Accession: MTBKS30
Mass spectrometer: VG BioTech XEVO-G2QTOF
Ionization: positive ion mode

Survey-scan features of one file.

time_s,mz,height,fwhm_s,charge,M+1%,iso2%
702,766.534,1.5e2,7,-,-,-
705,420.316,1.5e2,10,-,-,-
705,170.100,1.4e2,8,-,-,-
705,207.154,1.2e2,5,-,-,-
705,181.989,2.2e2,12,-,-,-
705,187.124,1.6e2,6,-,-,-
706,183.985,3.5e2,8,-,-,-
706,289.136,3.2e2,5,-,-,-
706,419.309,2.8e2,4,-,-,-
706,677.471,1.6e2,7,-,-,-
706,422.304,1.2e2,8,-,-,-
706,140.106,1.2e2,11,-,-,-
706,109.522,1.1e2,12,-,-,-
707,363.154,3.1e2,7,-,-,-
707,104.104,2.5e2,6,-,-,-
707,233.076,2.4e2,6,-,-,-
707,637.399,2.3e2,8,-,-,-
707,207.159,1.7e2,9,-,-,-
707,275.129,1.6e2,8,-,-,-
707,200.161,1.9e2,5,-,-,-
707,187.129,1.7e2,9,-,-,-
707,200.997,1.3e2,7,-,-,-
707,182.188,1.2e2,20,-,-,-
707,413.294,1.1e2,8,-,-,-
708,226.182,1.7e2,5,-,-,-
708,413.175,1.6e2,8,-,-,-
708,369.205,1.5e2,8,-,-,-
708,349.168,1.3e2,5,-,-,-
709,381.169,1.6e2,5,-,-,-
709,471.286,1.4e2,8,-,-,-
709,254.155,3.1e2,10,-,-,-
709,354.408,1.9e2,12,-,-,-
709,199.178,1.2e2,5,-,-,-
710,788.453,1.5e2,4,-,-,-
710,637.419,2.4e2,7,-,-,-
712,226.180,2.6e2,5,-,-,-
713,144.978,2.6e2,6,-,-,-
713,282.916,1.7e2,8,-,-,-
713,146.983,1.3e2,8,-,-,-
714,515.853,3.2e2,8,-,-,-
714,527.331,2.2e2,3,-,-,-
714,231.099,1.7e2,16,-,-,-
714,1014.668,1.2e2,8,-,-,-
714,1057.719,1.1e2,5,-,-,-
714,367.190,3.5e2,7,-,-,-
714,926.630,3.0e2,4,-,-,-
714,504.808,3.0e2,8,-,-,-
714,112.085,2.5e2,14,-,-,-
714,537.872,2.1e2,5,-,-,-
714,465.337,1.2e2,8,-,-,-
715,493.839,2.2e2,6,-,-,-
715,287.891,2.1e2,9,-,-,-
715,838.560,1.9e2,10,-,-,-
715,231.104,1.9e2,14,-,-,-
715,186.982,1.5e2,5,-,-,-
715,570.351,1.5e2,11,-,-,-
715,970.636,1.5e2,6,-,-,-
716,142.095,2.1e2,8,-,-,-
716,493.848,1.6e2,4,-,-,-
716,234.957,1.5e2,3,-,-,-
716,273.167,1.3e2,4,-,-,-
716,422.313,1.1e2,7,-,-,-
717,184.986,3.6e2,4,-,-,-
717,548.340,2.8e2,9,-,-,-
717,482.293,2.3e2,8,-,-,-
717,1013.680,2.2e2,7,-,-,-
717,391.286,1.4e2,5,-,-,-
717,527.311,1.4e2,4,-,-,-
717,772.626,1.1e2,7,-,-,-
717,525.235,2.1e2,6,1,27,-
717,170.097,1.9e2,7,-,-,-
717,881.624,1.7e2,6,-,-,-
717,226.185,1.7e2,6,-,-,-
717,241.162,1.5e2,7,-,-,-
718,235.175,1.4e2,4,-,-,-
719,236.145,2.2e2,16,-,-,-
719,321.143,1.5e2,10,-,-,-
720,661.457,2.9e2,7,-,-,-
720,254.150,2.6e2,11,-,-,-
720,794.540,2.5e2,5,-,-,-
720,618.442,2.3e2,5,-,-,-
720,354.400,1.8e2,9,-,-,-
720,662.469,1.7e2,6,-,-,-
720,429.235,1.5e2,6,-,-,-
720,728.591,1.3e2,9,-,-,-
720,640.526,1.1e2,8,-,-,-
721,640.535,1.4e2,6,-,-,-
722,109.021,2.6e2,9,-,-,-
722,485.360,2.8e2,6,-,-,-
722,441.332,2.5e2,5,-,-,-
722,525.225,1.8e2,6,-,-,-
722,926.646,1.2e2,4,-,-,-
723,226.176,3.1e2,7,-,-,-
723,187.125,1.8e2,9,-,-,-
723,200.167,1.7e2,6,-,-,-
723,379.157,1.3e2,4,-,-,-
723,281.249,1.1e2,10,-,-,-
723,529.377,2.2e2,7,-,-,-
723,189.959,1.8e2,7,-,-,-
723,136.022,1.4e2,9,-,-,-
